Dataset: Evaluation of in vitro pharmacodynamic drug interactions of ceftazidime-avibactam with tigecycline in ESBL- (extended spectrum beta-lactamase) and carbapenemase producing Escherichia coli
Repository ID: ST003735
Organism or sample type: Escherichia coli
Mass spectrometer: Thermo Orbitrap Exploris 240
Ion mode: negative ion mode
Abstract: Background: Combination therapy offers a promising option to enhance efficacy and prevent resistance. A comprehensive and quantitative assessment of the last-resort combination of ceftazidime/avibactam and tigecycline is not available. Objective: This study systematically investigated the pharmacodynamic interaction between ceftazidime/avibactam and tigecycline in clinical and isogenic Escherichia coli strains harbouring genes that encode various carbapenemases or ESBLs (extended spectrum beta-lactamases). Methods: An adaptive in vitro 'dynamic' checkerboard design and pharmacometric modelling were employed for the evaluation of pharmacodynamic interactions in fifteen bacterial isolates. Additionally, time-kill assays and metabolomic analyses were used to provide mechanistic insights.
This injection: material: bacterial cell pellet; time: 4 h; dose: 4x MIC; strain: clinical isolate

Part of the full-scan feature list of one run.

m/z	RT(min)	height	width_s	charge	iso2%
172.9582	13.01	3.8e5	37	-	-
96.9698	13.01	3.7e5	6	-	-
123.9023	13.02	5.3e5	4	-	-
61.0182	13.03	1.8e6	4	-	-
132.8681	13.06	5.5e5	17	-	-
96.9698	13.09	3.3e5	12	-	-
355.9786	13.09	1.0e5	52	-	-
194.9061	13.10	1.6e6	6	-	-
116.9287	13.10	6.4e5	20	-	-
189.0520	13.10	1.2e5	5	-	-
639.1092	13.11	6.9e5	5	1	7
123.9023	13.11	5.3e5	8	-	-
61.0183	13.15	1.8e6	2	-	-
179.0384	13.16	1.8e5	17	-	-
242.1513	13.16	9.9e4	8	1	-
194.9061	13.17	1.5e6	5	-	-
73.0296	13.18	4.5e5	21	-	-
165.0196	13.18	2.1e5	26	-	-
132.8681	13.19	5.6e5	9	-	-
106.0413	13.20	2.4e5	3	-	-
65.0146	13.20	2.1e5	56	-	-
91.0303	13.20	9.2e4	30	-	-
179.0384	13.21	1.8e5	9	-	-
89.0245	13.24	4.7e5	30	-	-
402.9955	13.24	1.1e5	9	1	-
123.9022	13.26	5.8e5	5	-	-
136.8634	13.26	1.5e5	15	-	-
146.9662	13.27	8.6e5	34	-	-
172.9582	13.28	4.0e5	17	-	-
73.0296	13.30	4.3e5	6	-	-
106.0412	13.30	3.3e5	3	-	-
61.0182	13.31	1.8e6	2	-	-
83.0252	13.31	5.1e5	8	-	-
172.9582	13.33	4.0e5	14	-	-
136.8634	13.34	1.3e5	6	-	-
141.0171	13.35	1.9e6	8	-	-
116.9287	13.37	6.6e5	15	-	-
134.8951	13.37	5.1e5	3	-	-
165.0196	13.37	2.4e5	8	-	-
123.9023	13.38	5.6e5	8	-	-
61.0183	13.40	1.8e6	2	-	-
531.2424	13.40	4.2e5	5	1	5
65.0146	13.43	1.6e5	8	-	-
61.0182	13.44	1.8e6	6	-	-
314.9306	13.46	1.2e5	144	-	-
313.9313	13.47	2.6e5	44	-	-
136.8634	13.47	1.6e5	9	-	-
123.9022	13.49	5.4e5	6	-	-
96.9602	13.50	1.1e6	5	-	-
134.8949	13.50	1.1e6	19	-	-
116.9287	13.50	8.7e5	19	-	-
195.9061	13.50	6.4e5	9	1	3
133.0145	13.50	3.7e5	23	-	-
191.0200	13.50	1.5e5	6	1	-
174.8295	13.50	8.4e4	9	-	-
196.9026	13.50	8.4e4	8	1	-
272.8835	13.51	7.6e5	19	-	-
170.8335	13.51	4.7e5	6	1	47
168.8365	13.51	2.9e5	7	-	-
192.9116	13.51	1.9e5	9	-	-
273.8833	13.51	1.6e5	14	-	-
61.0182	13.52	1.9e6	3	-	-
132.8681	13.52	6.3e5	14	-	-
350.8612	13.52	1.1e5	10	-	-
169.8339	13.52	8.2e4	6	-	-
83.0252	13.53	4.2e5	6	-	-
158.9393	13.53	2.3e5	64	-	-
167.8370	13.53	8.8e4	7	-	-
61.0183	13.54	1.8e6	3	-	-
208.9349	13.54	5.8e5	37	-	-
61.0182	13.56	1.9e6	7	-	-
73.0296	13.57	4.3e5	23	-	-
172.9581	13.57	3.3e5	3	-	-
123.9022	13.61	5.1e5	10	-	-
141.0171	13.63	1.8e6	18	-	-
106.0412	13.64	2.3e5	3	-	-
65.0146	13.64	2.0e5	19	-	-
179.0384	13.65	1.9e5	21	-	-
60.0173	13.69	2.3e6	4	-	-
61.0182	13.69	1.8e6	7	-	-
89.0245	13.70	4.8e5	28	-	-
184.9859	13.71	9.6e4	8	-	-
194.9061	13.72	2.0e6	3	-	-
61.0182	13.73	1.8e6	3	-	-
106.0412	13.75	2.2e5	4	-	-
194.9061	13.76	1.9e6	4	-	-
141.0171	13.76	1.9e6	38	-	-
146.9662	13.77	6.6e5	19	-	-
123.9023	13.77	5.4e5	6	-	-
172.9581	13.78	4.4e5	6	-	-
106.0412	13.79	2.0e5	4	-	-
60.0175	13.79	9.0e4	5	-	-
83.0252	13.80	4.8e5	17	-	-
61.0182	13.81	1.7e6	3	-	-
172.9582	13.83	4.4e5	10	-	-
355.9786	13.85	9.4e4	23	-	-
133.0144	13.87	2.8e5	3	-	-
194.9061	13.89	2.3e6	6	-	-
318.1310	13.89	1.0e6	6	1	-
340.1132	13.89	1.1e5	6	-	-
286.9122	13.91	2.3e5	41	-	-
65.0146	13.91	2.0e5	5	-	-
61.0182	13.92	1.9e6	3	-	-
123.9023	13.92	5.2e5	6	-	-
232.9249	13.92	1.7e5	69	-	-
288.9092	13.92	1.0e5	38	-	-
274.1411	13.93	1.6e5	4	1	-
123.9023	13.95	5.5e5	7	-	-
89.0245	13.95	4.9e5	6	-	-
182.9218	13.95	8.5e4	80	-	-
61.0182	13.96	2.0e6	5	-	-
180.9238	13.96	2.2e5	247	-	-
487.1357	13.96	7.5e4	6	1	-
469.1205	13.97	4.7e5	3	1	-
73.0296	13.97	4.5e5	51	-	-
191.0200	13.97	4.4e5	5	1	-
449.1063	13.97	1.6e5	9	1	8
61.0182	13.98	2.0e6	3	-	-
411.1505	13.98	8.0e5	7	1	3
427.1243	13.98	4.1e5	7	1	7
390.1661	13.98	2.3e5	4	-	-
179.0384	13.98	2.0e5	33	1	-
779.3429	13.98	1.7e5	4	1	-
306.0769	13.98	1.6e5	7	1	-
489.0936	13.98	1.3e5	4	1	-
801.3251	13.98	1.0e5	5	1	-
134.8951	13.99	7.7e5	4	-	-
133.0145	13.99	7.0e5	9	1	-
165.0196	13.99	4.0e5	54	-	-
445.0882	13.99	2.2e5	6	1	42
433.1323	13.99	1.6e5	9	1	-
133.9920	13.99	9.4e4	20	-	-
83.0252	14.00	4.9e5	26	-	-
106.0413	14.00	2.3e5	4	-	-
356.1723	14.00	1.1e5	11	-	-
60.0174	14.01	2.4e6	3	-	-
61.0182	14.03	1.9e6	3	-	-
505.9889	14.06	1.0e5	13	-	-
61.0183	14.07	1.8e6	4	-	-
89.0245	14.07	4.8e5	6	-	-
170.8335	14.08	9.7e4	13	-	-
60.0174	14.11	2.3e6	4	1	-
194.9061	14.14	2.0e6	4	-	-
123.9022	14.16	5.4e5	6	-	-
156.9911	14.16	3.6e5	13	-	-
61.0182	14.17	1.8e6	4	-	-
168.8365	14.17	7.7e4	12	-	-
61.0183	14.19	1.8e6	4	-	-
172.9581	14.23	5.4e5	12	-	-
106.0412	14.26	1.4e5	4	-	-
346.0274	14.26	8.2e4	90	-	-
134.8948	14.27	3.6e5	6	-	-
123.9022	14.28	5.3e5	7	-	-
136.8634	14.28	1.0e5	7	-	-
178.1214	14.30	2.3e5	9	-	-
237.0834	14.30	1.0e5	15	-	-
173.1046	14.31	1.0e6	11	1	-
136.0996	14.31	2.7e5	11	-	-
742.0681	14.31	1.5e5	7	1	-
61.0182	14.33	2.0e6	3	-	-
261.1278	14.33	2.7e5	15	-	-
381.2391	14.33	1.1e5	9	-	-
60.0180	14.33	1.0e5	12	-	-
277.1017	14.33	7.5e4	14	-	-
136.8634	14.34	1.0e5	4	-	-
61.0182	14.35	1.8e6	4	-	-
172.9581	14.38	6.9e5	9	-	-
123.9022	14.40	5.2e5	5	-	-
172.9581	14.41	6.6e5	8	-	-
134.8948	14.43	4.1e5	7	-	-
194.9061	14.44	1.4e6	5	-	-
146.9662	14.44	6.3e5	38	-	-
141.0171	14.45	1.6e6	10	-	-
123.9022	14.45	5.4e5	19	-	-
136.8634	14.45	1.2e5	6	-	-
61.0182	14.50	1.9e6	4	-	-
194.9060	14.53	1.8e6	6	-	-
134.8948	14.56	4.4e5	9	-	-
136.8634	14.57	1.1e5	29	-	-
61.0182	14.58	1.8e6	7	-	-
194.9060	14.60	1.9e6	4	-	-
166.9753	14.60	8.9e4	8	-	-
78.9591	14.60	8.6e4	11	-	-
61.0182	14.61	1.7e6	4	-	-
65.0146	14.65	2.2e5	27	-	-
83.0252	14.66	5.3e5	21	-	-
106.0412	14.66	2.8e5	2	-	-
61.0182	14.67	1.9e6	6	-	-
172.9581	14.68	6.8e5	12	-	-
60.0174	14.70	2.2e6	3	-	-
133.0144	14.71	6.3e5	17	-	-
151.1186	14.72	1.7e6	11	-	-
146.9662	14.72	6.7e5	45	-	-
233.1217	14.74	2.1e5	14	-	-
61.0182	14.75	1.8e6	2	-	-
172.9582	14.75	6.2e5	6	-	-
123.9023	14.79	5.1e5	4	-	-
194.9061	14.82	1.5e6	5	-	-
83.0252	14.82	4.4e5	5	-	-
278.0007	14.82	2.4e5	242	-	-
61.0182	14.83	1.8e6	4	-	-
165.0196	14.83	2.5e5	6	-	-
182.9218	14.83	7.7e4	33	-	-
579.0274	14.84	1.4e5	6	1	-
73.0296	14.85	4.3e5	16	-	-
61.0183	14.86	1.8e6	4	-	-
60.0174	14.87	2.2e6	3	-	-
61.0183	14.90	1.7e6	3	-	-
61.0182	14.91	1.8e6	4	-	-
194.9061	14.91	1.6e6	6	-	-
172.9582	14.92	6.3e5	8	-	-
73.0296	14.92	4.2e5	9	-	-
61.0182	14.95	1.8e6	4	-	-
61.0182	14.97	1.8e6	4	-	-
89.0245	14.98	4.8e5	24	-	-
121.0297	15.01	1.3e5	9	-	-
123.9022	15.02	5.3e5	15	-	-
89.0245	15.02	4.8e5	13	-	-
165.0195	15.02	2.6e5	11	-	-
61.0182	15.03	1.9e6	4	-	-
141.0171	15.03	1.6e6	23	-	-
172.9581	15.03	6.0e5	9	-	-
65.0146	15.04	2.3e5	8	-	-
132.8681	15.07	4.6e5	19	-	-
73.0296	15.08	4.1e5	6	-	-
136.8634	15.08	1.2e5	11	-	-
83.0252	15.10	5.3e5	18	-	-
106.0412	15.10	3.9e5	3	-	-
91.0303	15.10	1.0e5	179	-	-
194.9061	15.11	2.0e6	13	-	-
133.0144	15.11	6.7e5	23	-	-
165.0196	15.11	2.8e5	27	-	-
61.0182	15.13	1.9e6	11	-	-
134.8948	15.14	3.8e5	7	-	-
61.0182	15.15	1.8e6	2	-	-
136.8634	15.16	9.4e4	3	-	-
60.0174	15.17	2.4e6	4	-	-
194.9061	15.17	2.0e6	8	-	-
133.0145	15.17	6.7e5	4	-	-
595.6639	15.17	4.8e5	8	2	-
134.8949	15.18	3.7e5	6	-	-
123.9022	15.19	5.2e5	13	-	-
136.8634	15.21	1.1e5	6	-	-
61.0182	15.22	1.9e6	4	-	-
123.9024	15.23	4.5e5	4	-	-
61.0182	15.25	1.8e6	3	-	-
60.0174	15.26	2.3e6	3	-	-
61.0183	15.28	1.9e6	2	-	-
172.9581	15.31	6.4e5	29	-	-
60.0173	15.32	2.4e6	4	-	-
194.9060	15.32	1.9e6	6	-	-
132.8680	15.34	4.8e5	6	-	-
61.9880	15.34	8.2e4	9	-	-
61.0182	15.35	1.8e6	6	-	-
182.9217	15.36	7.5e4	63	-	-
61.0183	15.37	1.8e6	3	-	-
65.0146	15.38	2.3e5	5	-	-
61.0182	15.39	1.8e6	2	-	-
194.9061	15.40	2.0e6	3	-	-
73.0296	15.40	4.3e5	10	-	-
61.0182	15.42	1.8e6	4	-	-
123.9023	15.43	4.9e5	4	-	-
438.5847	15.43	1.0e5	12	-	-
159.8941	15.43	9.8e4	4	-	-
73.0296	15.44	4.1e5	5	-	-
61.0182	15.46	1.8e6	5	-	-
237.8714	15.47	1.7e5	18	1	63
136.8634	15.47	1.2e5	26	-	-
162.8937	15.49	1.9e5	21	-	-
159.8941	15.49	1.4e5	4	-	-
60.0174	15.50	2.2e6	3	-	-
132.8681	15.50	4.6e5	24	-	-
170.8335	15.50	1.2e5	67	-	-
236.8707	15.50	8.8e4	20	-	-
134.8949	15.51	3.4e5	15	-	-
240.8710	15.51	2.9e5	18	-	-
65.0146	15.51	2.4e5	9	-	-
234.8724	15.51	1.5e5	20	-	-
160.8930	15.51	1.3e5	19	-	-
242.8730	15.51	1.0e5	19	-	-
161.8943	15.51	7.6e4	18	-	-
60.0173	15.52	2.4e6	4	1	-
194.9060	15.52	2.1e6	7	-	-
61.0182	15.52	1.8e6	2	-	-
156.8951	15.52	1.2e5	16	-	-
164.8957	15.52	7.9e4	15	-	-
238.8704	15.53	1.8e5	21	-	-
60.0174	15.56	2.1e6	2	1	-
123.9023	15.56	4.8e5	7	-	-
60.0173	15.58	2.4e6	6	1	-
194.9061	15.58	2.1e6	6	-	-
89.0245	15.62	5.0e5	27	-	-
61.0182	15.63	1.8e6	6	-	-
83.0252	15.63	5.7e5	21	-	-
106.0412	15.63	3.1e5	3	-	-
123.9023	15.64	4.4e5	3	-	-
165.0196	15.64	2.9e5	11	-	-
134.8950	15.64	2.9e5	5	-	-
194.9061	15.66	2.1e6	6	-	-
73.0296	15.66	4.3e5	27	1	-
179.0384	15.66	1.9e5	15	-	-
172.9582	15.67	6.9e5	7	-	-
123.9023	15.67	4.8e5	13	-	-
159.8941	15.69	8.6e4	3	-	-
141.0171	15.73	1.5e6	24	-	-
60.0173	15.74	2.3e6	3	-	-
61.0182	15.75	1.8e6	4	-	-
155.0020	15.75	8.1e5	222	-	-
165.0196	15.75	3.2e5	6	-	-
89.0245	15.76	5.6e5	7	-	-
83.0252	15.76	4.9e5	3	-	-
61.0182	15.78	1.8e6	2	-	-
134.8950	15.78	2.8e5	4	-	-
194.9061	15.80	2.1e6	9	-	-
136.8634	15.80	1.1e5	11	-	-
60.0173	15.81	2.3e6	7	-	-
83.0252	15.81	5.0e5	4	-	-
65.0146	15.82	2.0e5	26	-	-
61.0182	15.83	1.7e6	3	-	-
60.0181	15.88	9.3e4	11	-	-
61.0182	15.89	1.8e6	3	-	-
141.0171	15.90	1.5e6	9	-	-
60.0174	15.90	8.4e4	3	-	-
123.9022	15.93	4.9e5	4	-	-
172.9581	15.96	8.3e5	17	-	-
298.8652	15.96	9.3e4	94	-	-
61.0182	15.97	1.7e6	8	-	-
123.9022	15.97	4.6e5	9	-	-
156.9911	15.97	3.4e5	236	-	-
106.0412	15.99	2.5e5	4	-	-
136.8634	15.99	9.7e4	40	-	-
141.0171	16.00	1.5e6	11	-	-
173.9579	16.00	7.5e4	6	-	-
61.0183	16.01	1.7e6	2	-	-
60.0175	16.01	9.2e4	4	-	-
194.9060	16.03	2.2e6	6	-	-
61.0182	16.03	1.8e6	4	-	-
60.0173	16.04	2.4e6	11	-	-
172.9581	16.04	8.7e5	18	-	-
121.0297	16.04	1.7e5	190	-	-
61.0182	16.09	1.7e6	3	-	-
60.0174	16.10	2.2e6	3	-	-
89.0245	16.10	5.9e5	21	-	-
165.0195	16.11	4.1e5	21	-	-
293.0288	16.12	7.6e4	144	-	-
123.9023	16.13	4.5e5	7	-	-
60.0174	16.15	2.3e6	3	1	-
61.0182	16.15	1.7e6	4	-	-
89.0245	16.16	6.0e5	22	-	-
184.9859	16.17	7.8e4	112	-	-
60.0174	16.20	2.2e6	2	-	-
173.9579	16.20	7.5e4	4	-	-
208.9348	16.21	1.0e6	71	-	-
61.0182	16.23	1.8e6	10	-	-
60.0174	16.24	2.2e6	2	-	-
116.9287	16.25	7.4e5	36	-	-
165.0196	16.25	3.8e5	102	-	-
250.9818	16.27	5.2e5	218	1	3
208.9349	16.29	1.1e6	4	-	-
173.9579	16.30	8.8e4	11	-	-
60.0173	16.32	2.3e6	5	1	-
61.0183	16.33	1.7e6	3	-	-
133.0144	16.36	1.6e6	97	1	-
287.9118	16.36	9.7e4	130	-	-
60.0174	16.37	2.2e6	2	-	-
61.0182	16.37	1.7e6	4	-	-
208.9348	16.37	1.1e6	6	-	-
252.9788	16.37	2.1e5	185	-	-
220.9712	16.37	1.3e5	141	-	-
209.9344	16.37	1.2e5	144	-	-
61.0182	16.39	1.8e6	4	-	-
65.0146	16.41	2.1e5	7	-	-
173.9579	16.43	9.0e4	5	-	-
60.0173	16.44	2.3e6	7	-	-
286.9122	16.44	5.6e5	151	-	-
205.0356	16.45	7.6e4	53	-	-
61.0182	16.47	1.8e6	4	-	-
210.9319	16.47	4.6e5	172	-	-
268.9016	16.47	8.3e4	153	-	-
115.0039	16.47	7.6e4	78	-	-
116.9287	16.48	1.0e6	15	-	-
60.0174	16.49	2.4e6	3	-	-
61.0182	16.49	1.7e6	4	-	-
61.0183	16.50	1.7e6	2	-	-
65.0146	16.50	3.3e5	6	-	-
173.9578	16.50	9.7e4	3	-	-
123.9024	16.53	3.4e5	8	-	-
60.0173	16.54	2.3e6	3	-	-
61.0182	16.55	1.8e6	4	-	-
83.0252	16.55	7.2e5	24	-	-
106.0412	16.55	5.0e5	3	-	-
65.0146	16.55	3.3e5	9	1	-
235.9538	16.56	2.5e5	242	-	-
191.0200	16.56	2.0e5	70	-	-
60.0174	16.57	2.4e6	3	-	-
61.0182	16.57	1.8e6	4	-	-
134.8949	16.57	3.3e5	16	-	-
173.9579	16.57	9.8e4	6	-	-
141.0171	16.59	1.2e6	45	-	-
350.8612	16.60	1.8e5	115	-	-
